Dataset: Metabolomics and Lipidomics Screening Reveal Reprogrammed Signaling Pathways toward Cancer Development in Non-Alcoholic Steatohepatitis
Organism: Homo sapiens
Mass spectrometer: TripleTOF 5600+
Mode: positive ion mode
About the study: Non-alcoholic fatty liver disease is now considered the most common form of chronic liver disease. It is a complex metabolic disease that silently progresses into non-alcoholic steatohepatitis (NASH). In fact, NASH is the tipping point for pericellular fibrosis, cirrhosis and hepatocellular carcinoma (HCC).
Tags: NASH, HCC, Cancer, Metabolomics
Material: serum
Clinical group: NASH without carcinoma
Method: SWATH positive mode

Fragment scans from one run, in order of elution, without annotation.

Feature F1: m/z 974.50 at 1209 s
#m/z	intensity
507.350	3069
508.378	2759
509.384	2502
510.393	4431
511.398	1725
524.372	2671
542.245	4104
546.320	2323
548.348	9999
549.358	2002
562.326	3100
955.626	2103
955.919	2978
956.656	1755
960.180	1673
963.672	1575
969.603	1938
972.568	1933

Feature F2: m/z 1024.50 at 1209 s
#m/z	intensity
508.369	4973
510.386	5844
542.243	4458
546.333	4331
548.351	9999
549.346	4643
562.318	4697
1009.587	4282
1010.729	5473
1013.146	3510
1013.635	4499
1015.714	4314
1017.741	4138
1017.824	4138
1018.493	3518
1019.774	4133
1020.684	3913
1020.790	3552

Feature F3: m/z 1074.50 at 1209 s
#m/z	intensity
546.339	9140
548.350	9999
549.350	6127
562.328	9677
741.526	4228
1051.649	4528
1052.373	3916
1053.637	6772
1054.440	4480
1054.897	5932
1056.586	7343
1057.671	4487
1064.647	5063
1065.535	3940
1066.123	6196
1068.697	9047
1070.580	5673
1072.698	4548

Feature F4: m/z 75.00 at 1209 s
#m/z	intensity
53.003	1248
53.038	586
56.047	401
58.027	501
59.050	9999
60.050	1804
60.081	519
61.028	682
61.039	575
68.047	439
69.046	1576
73.061	430

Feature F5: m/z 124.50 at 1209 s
#m/z	intensity
57.068	959
58.064	4409
59.049	4392
59.071	1848
61.028	1014
65.038	2744
70.064	1277
72.080	4670
73.064	1327
91.055	1033
93.035	1078
108.082	1424
109.010	981
114.091	1391
118.085	9999
119.089	1531
121.028	3017
122.093	1482

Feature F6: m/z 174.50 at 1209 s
#m/z	intensity
77.037	1007
102.089	1049
105.068	1116
119.084	1243
121.034	1352
131.085	1304
133.066	1131
135.044	1774
135.101	980
149.023	4619
153.070	1108
156.081	1086
158.097	2059
158.154	9999
159.155	1345
162.114	970
170.098	962
172.171	965

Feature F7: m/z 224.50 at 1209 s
#m/z	intensity
73.064	1373
112.900	1027
119.087	1308
129.068	1263
131.094	1197
135.115	1221
149.023	9999
150.029	1222
159.069	1954
171.108	1415
173.082	1074
177.056	1130
195.124	1263
205.159	3806
209.089	1089
217.106	2156
219.175	1599
220.185	1561

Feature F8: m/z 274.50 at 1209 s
#m/z	intensity
121.028	413
149.024	9999
150.027	1443
205.087	564
256.300	623
270.288	448

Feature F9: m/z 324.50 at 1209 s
#m/z	intensity
112.894	2452
147.080	4238
197.925	9999
277.216	4233
281.243	7602
282.247	2737
285.238	2624
299.254	5004
300.354	3108
301.140	4704
304.297	5556
305.235	2065
309.235	6938
314.344	1983
317.116	5849
319.299	2903
321.236	3464
321.893	2434

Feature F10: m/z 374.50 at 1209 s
#m/z	intensity
124.983	1771
133.096	1627
149.024	6552
163.078	2959
167.035	1974
199.925	9999
201.922	2422
295.872	1971
323.897	1899
351.932	3193
353.264	1650
353.929	1820
357.282	1882
360.310	1887
365.313	1894
367.300	2131
371.232	1975
371.302	2085

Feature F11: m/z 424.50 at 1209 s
#m/z	intensity
112.895	4636
182.081	5312
201.046	6796
271.151	4465
355.265	4582
357.236	4995
369.282	6606
371.291	8124
387.291	9999
388.293	4929
395.289	4697
397.296	9408
399.243	5151
400.337	5590
411.253	6362
418.289	5541
420.302	4401
422.328	5288

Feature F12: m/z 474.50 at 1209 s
#m/z	intensity
294.317	4111
295.322	1030
312.329	2143
313.333	518
341.021	562
391.344	527
392.294	437
425.308	597
445.123	465
445.275	485
448.320	1744
449.320	536
450.335	568
466.332	9999
467.337	3332
468.347	2158
469.347	861

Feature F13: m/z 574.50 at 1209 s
#m/z	intensity
104.105	1501
133.084	1218
184.074	2783
371.226	1847
415.253	1300
473.323	1061
503.255	1925
550.386	6972
550.630	1437
551.390	3720
552.401	5229
553.400	1443
556.442	3994
557.444	1235
560.363	1239
562.326	9999
563.334	3386
564.328	2274

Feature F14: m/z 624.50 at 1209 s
#m/z	intensity
133.087	2142
221.086	1896
355.073	6850
356.074	2737
415.257	3134
545.353	1839
546.345	2444
548.348	3659
562.325	1920
600.465	7846
601.473	3613
610.186	9999
611.191	6235
611.346	1958
612.190	4582
613.200	2802
621.397	9428
622.404	3442

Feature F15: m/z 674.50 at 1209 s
#m/z	intensity
184.076	5937
355.069	2622
429.091	3396
542.243	4433
544.242	2261
546.342	1959
548.355	3003
549.343	2661
653.439	2614
655.387	2854
661.425	2541
663.419	2500
664.457	1894
665.425	9999
666.435	4428
667.459	3925
668.072	3120
672.500	2469

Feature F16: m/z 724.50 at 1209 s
#m/z	intensity
184.074	9164
185.078	703
542.242	521
548.346	497
562.334	429
682.460	603
701.562	490
702.531	500
703.576	9999
704.579	4855
705.576	1922
709.452	1996
716.525	493

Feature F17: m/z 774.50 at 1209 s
#m/z	intensity
184.073	7958
185.076	698
548.349	407
752.552	427
754.531	871
756.549	4101
757.557	1603
758.220	489
758.564	2563
759.571	1371
760.208	486
760.582	9999
761.587	5136
762.580	2051
768.571	2273
769.577	1047
770.590	712
772.564	789

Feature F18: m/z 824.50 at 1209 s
#m/z	intensity
184.073	4597
185.077	478
542.240	564
546.334	463
548.343	772
785.447	523
804.557	903
806.568	9999
807.572	5873
808.573	2793
809.573	480
810.593	4357
811.597	2636
812.603	1424
813.613	460
820.524	556
820.587	933
822.554	1020

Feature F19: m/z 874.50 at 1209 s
#m/z	intensity
542.241	5219
546.317	4865
548.350	9999
562.324	6474
850.559	4628
851.559	4938
854.572	6078
855.553	6074
856.506	5580
856.557	4650
861.446	4802
861.482	4182
863.510	3852
864.630	6591
866.625	6279
870.535	4509
871.538	4685
872.542	4038

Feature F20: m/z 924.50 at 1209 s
#m/z	intensity
466.332	9999
468.347	4108
544.260	3296
546.343	5566
548.349	8100
549.346	2739
562.330	6108
627.534	2815
692.380	3581
845.586	3532
889.627	3462
901.491	3484
902.465	2905
902.512	2920
907.685	3496
908.248	4370
908.650	3537
922.492	2954

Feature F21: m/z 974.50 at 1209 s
#m/z	intensity
504.292	3413
508.376	2434
510.387	3991
511.396	2551
524.373	5292
532.374	4416
542.250	4563
546.343	3899
548.349	9999
562.336	2785
844.541	2549
954.557	3012
956.133	3191
959.894	2717
962.164	2419
966.461	2727
972.137	3039
972.675	2433

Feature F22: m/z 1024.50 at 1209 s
#m/z	intensity
510.387	3789
532.355	6137
546.334	5942
548.349	9999
562.335	3581
1003.700	3403
1010.086	3415
1010.721	3774
1012.678	3078
1014.664	3098
1015.811	2751
1016.739	7265
1017.674	3769
1018.634	2761
1018.732	2744
1019.782	3459
1020.791	6557
1021.756	3091

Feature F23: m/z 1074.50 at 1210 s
#m/z	intensity
542.248	2312
546.319	2820
548.344	9999
549.350	4653
562.317	3686
798.543	2800
946.156	3183
1051.632	3056
1052.592	2502
1053.696	3073
1054.765	2800
1057.702	3066
1061.754	2254
1061.812	2793
1063.911	2795
1070.715	2107
1071.821	2245
1072.533	2807

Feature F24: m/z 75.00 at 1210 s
#m/z	intensity
53.001	1658
55.052	475
56.048	402
59.048	9999
60.048	1084
61.029	842
69.042	1953
70.064	958

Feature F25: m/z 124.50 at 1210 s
#m/z	intensity
58.028	725
58.065	4011
59.050	6064
59.072	1706
61.030	722
65.040	3051
73.065	1246
77.039	814
81.070	765
91.056	1356
93.034	719
93.060	1164
108.079	704
114.093	759
118.087	9999
119.088	1010
121.028	3540
122.097	1334

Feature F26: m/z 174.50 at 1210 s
#m/z	intensity
65.039	1290
91.055	1200
102.092	1022
105.070	1061
107.083	1172
121.030	1706
133.067	967
135.045	2292
135.105	1029
149.025	4975
150.028	1867
156.083	1411
158.100	1189
158.156	9999
159.156	1116
162.116	1189
165.076	1071
170.098	1412

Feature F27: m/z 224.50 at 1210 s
#m/z	intensity
59.050	1258
121.030	1410
129.070	1744
145.101	1534
149.025	9999
158.026	1127
159.067	2724
161.096	1136
177.056	1496
195.122	1176
205.159	4814
206.160	1396
207.167	2353
214.101	1760
217.107	1356
219.174	2219
220.182	1517
222.118	1218

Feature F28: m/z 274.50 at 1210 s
#m/z	intensity
57.069	402
149.022	9999
150.026	1069
205.085	578
256.301	403
270.277	487

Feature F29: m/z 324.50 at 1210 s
#m/z	intensity
91.055	2342
95.085	3833
112.895	3257
114.895	2120
147.082	3506
197.928	7514
277.219	4333
279.233	2312
281.248	9999
282.252	2654
299.263	4816
301.146	4760
304.299	7060
309.244	4946
310.242	2184
317.116	8461
319.302	2355
321.241	6899

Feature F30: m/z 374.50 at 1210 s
#m/z	intensity
96.952	2856
112.895	3476
129.055	2817
147.071	2878
149.024	9999
153.013	4289
163.076	4057
199.925	7529
323.901	3208
334.293	2983
341.084	3205
351.935	5766
355.276	3923
357.274	3921
365.222	2734
366.293	3032
371.238	5825
371.307	5253

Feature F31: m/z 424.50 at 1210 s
#m/z	intensity
133.087	4401
182.081	5146
185.124	5917
271.157	5527
355.270	5175
369.283	7489
371.295	5151
387.292	9999
391.321	4677
395.298	7572
397.300	8983
400.340	4882
406.277	4934
413.312	5732
414.334	5898
415.248	8246
420.312	7851
422.335	6098

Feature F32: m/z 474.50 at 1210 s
#m/z	intensity
294.314	4016
295.317	1246
312.324	2051
341.018	749
392.291	507
425.302	493
445.119	616
445.270	414
448.318	2129
449.322	444
450.331	458
466.329	9999
467.333	3300
468.342	2785
469.342	647

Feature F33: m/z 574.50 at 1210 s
#m/z	intensity
104.106	2064
133.084	1205
184.071	3020
415.250	1858
473.324	1154
503.255	2010
550.382	6000
550.626	1256
551.382	4836
552.398	4104
553.408	1783
556.440	3994
557.436	1554
560.361	1444
562.324	9999
563.327	3330
564.325	1456
567.319	1233

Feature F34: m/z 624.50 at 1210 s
#m/z	intensity
133.087	1942
184.077	1601
355.074	5585
357.069	1744
415.258	2839
459.287	1926
545.351	1789
546.346	1708
548.351	3986
600.469	8520
601.478	3479
605.426	2451
609.455	1996
610.187	9623
611.188	5317
612.182	4150
621.399	9999
622.404	4746

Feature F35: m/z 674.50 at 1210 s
#m/z	intensity
184.074	4790
341.017	2049
429.093	2934
430.091	1983
542.247	2456
548.349	2915
651.455	3120
653.446	3325
654.433	2148
655.380	1857
657.359	2055
664.450	2712
665.422	9999
666.429	3801
667.451	3703
668.080	1776
668.440	2622
672.484	1935

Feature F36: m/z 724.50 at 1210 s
#m/z	intensity
184.074	8583
185.077	638
548.352	511
682.457	535
701.395	507
701.563	443
702.545	462
703.578	9999
704.580	5014
705.581	1870
706.546	581
709.449	1389
716.517	549

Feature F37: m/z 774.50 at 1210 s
#m/z	intensity
184.074	8422
185.076	948
753.472	596
754.516	805
755.549	497
756.553	4565
757.559	2408
758.221	578
758.565	2712
759.568	2168
760.220	559
760.583	9999
761.584	5820
762.589	2297
767.538	709
768.575	2397
770.600	744
772.597	704

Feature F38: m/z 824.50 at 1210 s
#m/z	intensity
184.074	3386
542.240	482
548.346	1069
804.561	1074
805.559	683
806.574	9999
807.575	6025
808.572	2510
809.595	461
810.602	4130
811.595	2400
812.602	1417
813.623	599
818.510	511
819.514	453
820.523	994
820.603	769
822.539	826

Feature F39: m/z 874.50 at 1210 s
#m/z	intensity
542.242	5004
544.258	3493
546.334	5136
548.348	9999
562.328	4387
627.553	4751
741.547	3242
806.576	3401
850.587	3493
851.564	3488
853.557	5795
855.553	6713
857.528	3654
864.628	4250
865.607	4099
866.556	8359
869.524	3542
872.562	5165

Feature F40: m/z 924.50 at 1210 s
#m/z	intensity
466.332	9999
470.575	2788
542.247	4838
546.337	5297
548.346	8686
550.374	3127
562.332	4921
627.530	6552
750.305	2976
902.045	3850
902.546	5219
905.461	2954
906.668	5039
907.676	3864
908.258	3269
919.477	3877
921.454	4191
922.029	5258

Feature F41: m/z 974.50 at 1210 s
#m/z	intensity
466.330	3613
510.388	3549
524.366	3589
532.377	4182
542.246	4675
546.333	4582
548.340	9999
549.352	2649
562.324	3955
576.337	3069
954.609	2710
955.896	2873
956.161	3335
958.170	4399
960.156	3342
960.991	2739
962.156	2885
965.541	4563

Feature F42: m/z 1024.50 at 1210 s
#m/z	intensity
510.396	2313
532.371	2158
542.236	2190
546.317	3991
548.346	9999
549.350	2402
562.328	4353
1001.677	2968
1005.526	2685
1009.045	2153
1010.586	3134
1012.659	2157
1013.784	2573
1019.777	4353
1020.412	3274
1020.622	2171
1020.736	2179
1022.988	2439

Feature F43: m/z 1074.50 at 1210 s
#m/z	intensity
542.237	2810
546.322	6474
548.342	9999
549.353	3242
562.323	4367
588.348	2771
926.198	3130
976.140	2856
1052.610	5605
1053.864	2966
1056.419	5200
1056.706	2971
1058.856	3935
1061.739	4675
1063.432	3352
1063.651	3361
1067.987	2822
1069.642	4111

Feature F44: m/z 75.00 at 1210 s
#m/z	intensity
53.003	1350
59.050	9999
60.048	1291
61.034	699
69.045	956

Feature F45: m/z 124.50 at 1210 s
#m/z	intensity
55.053	797
58.065	6972
59.050	5942
59.072	2406
60.047	712
65.039	3547
73.066	3078
77.039	761
79.057	1141
80.052	703
91.058	1028
93.035	997
108.083	1114
114.095	1459
118.088	9999
119.089	1366
121.030	2502
122.096	1689

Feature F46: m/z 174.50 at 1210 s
#m/z	intensity
57.070	2042
65.038	1013
73.064	1280
89.062	773
102.092	1025
105.068	841
118.083	892
135.046	2101
135.102	1069
149.023	4052
150.029	829
156.078	820
158.096	1201
158.153	9999
159.155	1406
162.109	1074
163.039	1327
170.101	1103

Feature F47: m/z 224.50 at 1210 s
#m/z	intensity
73.064	1355
77.038	1168
121.025	1814
129.069	1211
145.100	1069
149.022	9999
150.024	1059
155.076	1038
158.028	1311
159.063	2020
165.065	1156
179.081	1058
205.159	4655
206.158	1239
207.162	1005
217.103	1127
219.170	997
220.183	1550

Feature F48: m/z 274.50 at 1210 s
#m/z	intensity
121.027	419
149.022	9999
150.025	1234
205.086	569
256.300	446
270.279	709

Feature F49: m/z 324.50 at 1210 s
#m/z	intensity
112.895	3069
135.117	2445
147.080	6987
197.928	6962
277.215	5248
281.245	9999
285.222	2463
299.266	4804
300.348	2790
301.138	4565
304.302	5829
309.240	5078
314.343	3059
317.113	7153
319.293	2815
321.236	4982
321.900	2763
322.247	2481

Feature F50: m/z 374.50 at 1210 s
#m/z	intensity
96.951	1727
112.896	2311
124.984	1900
149.024	9999
163.076	3122
191.107	1734
199.926	6142
201.924	2176
259.186	2075
333.285	3032
336.327	1930
351.934	4582
353.930	2619
355.287	1921
357.224	2492
363.234	2012
365.208	1938
371.308	2361

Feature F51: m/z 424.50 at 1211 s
#m/z	intensity
112.896	3466
149.023	5488
182.083	4912
355.259	3899
371.301	4709
373.275	4587
375.283	3874
387.289	9999
395.293	4858
397.305	8891
401.316	3764
408.295	3427
414.359	4465
415.301	3964
419.306	3728
420.309	6293
421.331	6181
422.327	5156

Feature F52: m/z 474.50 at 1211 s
#m/z	intensity
294.315	4201
295.319	1061
312.327	2080
313.329	407
341.017	573
391.344	428
392.288	533
425.305	637
445.125	406
445.265	525
448.319	1798
449.322	503
450.332	534
466.331	9999
467.335	3864
468.345	2595
469.346	721

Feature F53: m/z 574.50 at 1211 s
#m/z	intensity
104.108	1620
133.088	1749
184.075	2998
371.231	2693
415.256	1876
503.248	2475
550.386	8471
550.627	2208
551.393	4541
552.406	5449
553.401	1517
556.442	5688
557.447	1804
560.371	1988
562.330	9999
563.330	3938
564.329	2452
567.328	1817

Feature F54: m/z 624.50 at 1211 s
#m/z	intensity
355.071	5991
356.072	2317
415.256	2356
459.282	1794
542.245	1977
545.346	3361
546.342	2170
548.350	2766
600.468	4897
601.468	4438
603.402	1689
606.445	1410
610.186	9999
611.185	5497
612.183	3737
613.194	1791
621.391	7675
622.398	3091

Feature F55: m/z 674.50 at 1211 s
#m/z	intensity
184.075	4406
429.087	5058
430.089	2269
542.240	4963
544.257	2724
548.346	3847
653.429	3757
654.446	2925
655.378	3244
658.506	2368
663.465	2434
664.459	3781
665.428	9999
666.440	3347
667.446	5019
668.081	3276
668.436	2505
672.477	2639

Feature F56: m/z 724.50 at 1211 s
#m/z	intensity
184.073	8212
185.075	803
548.344	485
562.327	434
682.451	489
703.574	9999
704.572	5268
705.570	1352
706.523	583
709.454	860
716.524	682
717.580	448
719.560	479

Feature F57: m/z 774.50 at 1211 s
#m/z	intensity
184.074	8241
185.078	725
753.469	599
754.522	792
755.523	526
756.558	3667
757.561	1859
758.223	570
758.574	2724
759.568	1603
760.589	9999
761.594	5087
762.589	1708
766.537	514
768.580	2005
769.592	704
770.587	671
772.577	680

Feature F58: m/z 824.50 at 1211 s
#m/z	intensity
184.075	4543
548.351	705
801.478	506
804.554	891
805.576	1240
806.574	9999
807.579	6196
808.572	2746
809.584	908
810.602	4775
811.600	2270
812.609	1937
813.634	576
814.614	540
820.530	1169
820.610	515
821.543	580
822.542	1535

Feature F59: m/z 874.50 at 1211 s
#m/z	intensity
542.240	5014
544.247	5551
548.353	9999
562.325	4480
576.345	4155
599.503	4365
600.492	3835
603.531	3972
852.577	4401
855.575	6298
856.559	4892
857.604	4123
859.491	3957
864.616	4277
866.536	4135
869.531	4621
870.511	4455
872.541	4626

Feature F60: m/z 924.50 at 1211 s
#m/z	intensity
466.328	8720
542.248	4787
548.344	7553
549.352	3523
562.324	4775
627.534	4419
901.472	3628
903.465	5117
904.046	3017
906.673	9999
907.670	7592
910.629	3618
911.565	3029
912.220	3796
917.425	4538
920.023	3806
921.497	4890
922.000	6264

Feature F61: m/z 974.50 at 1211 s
#m/z	intensity
510.400	8686
542.255	3613
546.327	5952
548.344	9999
549.352	7143
562.318	5756
576.346	4023
694.380	4079
742.521	3874
952.616	5336
958.156	8861
960.152	5366
962.120	3469
964.473	5761
966.720	5961
967.487	3449
970.670	3457
972.666	4829

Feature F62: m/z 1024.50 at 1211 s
#m/z	intensity
510.394	3257
546.325	2766
547.333	2379
548.337	9999
549.357	5371
562.328	4931
741.523	3557
946.207	2328
1009.667	3759
1010.730	4028
1012.412	3745
1016.555	2680
1016.696	2556
1016.775	2439
1017.760	3781
1019.801	3781
1020.660	2961
1020.792	2568

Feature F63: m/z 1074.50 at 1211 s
#m/z	intensity
546.339	4643
547.331	2208
548.350	9999
549.358	3650
562.341	4047
1051.914	2304
1053.912	2306
1054.033	2744
1054.778	3833
1055.380	2441
1055.591	6142
1055.753	2442
1057.303	3235
1057.767	3859
1058.704	2751
1059.798	2156
1061.743	2143
1071.711	5844

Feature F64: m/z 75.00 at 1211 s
#m/z	intensity
53.001	1088
53.039	543
56.054	438
59.048	9999
60.045	578
60.077	552
61.030	1247
65.039	490
69.043	904

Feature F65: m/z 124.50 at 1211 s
#m/z	intensity
58.066	2619
59.049	5561
59.073	1770
65.041	2531
72.082	2082
73.065	701
77.039	1243
80.051	699
93.040	718
100.075	971
108.079	694
109.011	1322
117.077	1020
118.087	9999
119.090	775
120.079	1278
121.030	2051
122.097	1196

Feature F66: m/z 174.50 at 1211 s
#m/z	intensity
93.060	1100
102.089	1128
107.053	1125
112.895	1014
117.065	971
118.087	887
135.043	2340
135.100	1045
149.022	3540
155.109	885
158.155	9999
159.153	1339
160.084	957
162.112	1488
163.038	904
163.120	972
167.111	911
170.097	1459

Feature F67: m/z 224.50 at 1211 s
#m/z	intensity
57.070	1445
111.116	1256
129.067	1891
141.000	1382
145.097	1238
149.024	9999
158.027	1296
159.066	2666
177.055	1266
203.141	1354
205.160	5854
206.164	1512
208.173	1446
214.089	1388
217.107	1870
219.175	2673
220.183	3989
222.111	1847

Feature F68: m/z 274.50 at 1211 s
#m/z	intensity
149.024	9999
150.027	824
205.087	586
256.303	500
270.279	928

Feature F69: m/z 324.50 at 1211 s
#m/z	intensity
91.055	3269
112.898	3413
147.082	4370
197.928	6039
277.219	3715
281.249	9999
282.253	4350
285.249	2973
299.259	4333
299.299	3112
301.144	4077
301.289	3125
304.303	7089
305.244	3000
309.249	3300
317.113	7460
319.298	3847
321.244	4284

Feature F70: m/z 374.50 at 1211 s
#m/z	intensity
112.896	2771
129.056	2385
147.077	3003
149.023	9999
163.078	2632
199.923	2871
249.195	2397
323.891	2080
333.278	2239
341.095	2071
351.928	1900
355.280	2932
365.294	2070
366.296	1861
368.321	2712
369.163	1872
369.265	2229
371.258	3423

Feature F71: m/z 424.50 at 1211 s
#m/z	intensity
112.895	3996
133.086	4470
136.073	3728
182.082	4692
185.115	3794
319.279	3452
355.265	3435
369.282	3391
387.281	9999
389.309	3134
391.317	3486
395.294	4299
397.293	4890
406.278	7651
407.282	3435
415.245	4885
420.309	4785
422.330	4899

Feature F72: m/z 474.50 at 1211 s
#m/z	intensity
294.315	3601
295.318	840
312.324	1865
341.015	948
391.345	431
392.294	531
425.305	470
429.088	651
445.123	886
445.267	419
446.125	483
448.318	2103
449.323	486
459.292	447
466.329	9999
467.333	3520
468.343	2529
469.346	699

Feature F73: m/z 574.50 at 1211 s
#m/z	intensity
104.105	2143
133.084	1857
184.073	3401
371.227	3127
415.253	1765
473.319	1595
550.382	8739
550.622	2118
551.382	5234
552.398	6015
553.409	1494
556.438	6811
557.444	1804
560.363	3203
561.365	1576
562.322	9999
563.326	3545
567.316	1605

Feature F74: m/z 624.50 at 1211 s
#m/z	intensity
133.086	2197
221.083	2195
355.070	7846
356.068	2358
415.249	3698
545.345	2802
546.347	2264
548.351	3613
600.463	7187
601.472	4587
609.466	2169
610.181	9999
611.181	5654
611.363	2485
612.180	4360
613.188	2761
621.394	7812
622.399	3125
